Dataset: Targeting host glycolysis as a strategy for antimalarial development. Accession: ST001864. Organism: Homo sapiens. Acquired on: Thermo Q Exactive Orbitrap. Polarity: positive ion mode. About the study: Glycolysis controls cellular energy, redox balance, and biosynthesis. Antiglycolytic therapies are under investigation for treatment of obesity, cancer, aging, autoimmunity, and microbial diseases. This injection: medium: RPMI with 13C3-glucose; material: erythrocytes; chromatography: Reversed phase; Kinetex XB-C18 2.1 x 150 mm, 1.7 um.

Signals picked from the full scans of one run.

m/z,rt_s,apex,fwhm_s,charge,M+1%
468.964,68,7.7e5,2,-,-
265.112,68,7.6e5,4,-,-
301.141,68,6.9e5,10,1,17
638.981,68,4.9e5,3,-,-
487.032,68,4.8e5,3,-,-
200.068,68,4.7e5,4,-,-
299.044,68,4.6e7,3,1,9
175.119,68,1.6e7,4,1,7
104.108,68,1.6e7,3,1,5
283.070,68,1.4e7,3,1,8
575.098,68,4.8e6,3,-,-
559.124,68,4.2e6,3,-,-
553.116,68,1.9e6,3,-,-
156.077,68,1.8e6,10,1,8
179.128,68,1.7e6,4,2,14
543.151,68,1.2e6,3,-,-
281.056,68,8.7e5,4,-,-
781.249,68,8.0e5,3,-,-
302.115,68,7.4e5,3,-,-
99.092,68,6.7e5,3,-,-
207.014,68,6.5e5,3,-,-
76.040,68,5.2e5,2,-,-
184.095,68,4.3e5,3,-,-
65.271,68,4.0e5,3,-,-
198.124,68,3.9e5,3,-,-
110.072,68,3.7e5,11,-,-
277.062,69,3.0e8,4,1,9
261.088,69,1.9e8,4,1,8
537.143,69,3.6e6,3,1,20
146.118,69,3.1e6,2,-,-
521.169,69,2.6e6,3,1,21
775.241,69,2.1e6,3,-,-
759.267,69,1.8e6,3,-,-
185.032,69,1.7e6,4,-,-
413.217,69,1.6e6,3,-,-
797.223,69,1.4e6,3,1,34
371.196,69,9.3e5,3,-,-
99.513,69,7.3e5,4,-,-
69.265,69,6.4e5,4,-,-
88.077,69,5.8e5,4,-,-
185.129,69,5.2e5,4,-,-
195.080,69,4.7e5,2,-,-
239.106,70,1.4e9,3,1,8
477.205,70,3.1e8,3,1,19
147.076,70,8.8e7,2,1,6
385.175,70,4.8e7,3,1,14
515.161,70,3.2e7,3,1,19
499.187,70,2.5e7,3,1,17
162.113,70,2.0e7,3,1,8
715.303,70,1.9e7,3,1,31
737.285,70,1.2e7,3,1,31
240.104,70,8.0e6,3,-,-
753.259,70,6.8e6,3,1,30
76.040,70,2.9e6,3,-,-
530.116,70,2.5e6,4,-,-
99.093,70,1.8e6,3,-,-
152.038,70,1.6e6,3,-,-
158.961,70,1.4e6,4,-,-
292.017,70,1.3e6,3,-,-
293.026,70,1.3e6,5,-,-
407.157,70,1.3e6,3,-,-
113.964,70,1.2e6,5,-,-
87.056,70,1.2e6,4,-,-
295.026,70,1.1e6,4,-,-
88.040,70,1.1e6,3,-,-
533.125,70,1.1e6,4,-,-
79.477,70,8.9e5,3,-,-
221.095,70,7.9e5,3,-,-
296.066,70,7.6e5,3,-,-
280.091,70,7.4e5,3,-,-
369.217,70,7.3e5,3,-,-
119.299,70,7.2e5,3,-,-
141.959,70,6.3e5,4,-,-
769.221,70,6.2e5,3,-,-
771.222,70,5.6e5,3,-,-
81.920,70,5.4e5,3,-,-
157.134,70,5.3e5,4,-,-
297.021,70,4.9e5,3,-,-
115.965,70,4.3e5,4,-,-
130.967,70,3.8e5,3,-,-
186.956,70,3.7e5,3,-,-
130.050,70,6.6e7,3,1,5
79.022,70,4.1e7,3,-,-
146.118,70,1.1e7,3,1,6
90.056,70,9.8e6,3,-,-
133.061,70,8.9e6,4,1,6
84.045,70,8.8e6,4,1,5
106.050,70,7.7e6,4,-,-
258.110,70,7.7e6,3,-,-
370.176,70,7.1e6,3,1,10
371.159,70,4.1e6,3,-,-
370.164,70,3.0e6,3,-,-
114.067,70,2.5e6,4,-,-
101.072,70,1.9e6,3,-,-
169.058,70,1.9e6,4,-,-
184.073,70,1.7e6,3,-,-
531.123,70,1.6e6,4,-,-
414.201,70,1.1e6,3,-,-
242.642,70,1.1e6,4,2,29
230.113,70,9.9e5,4,-,-
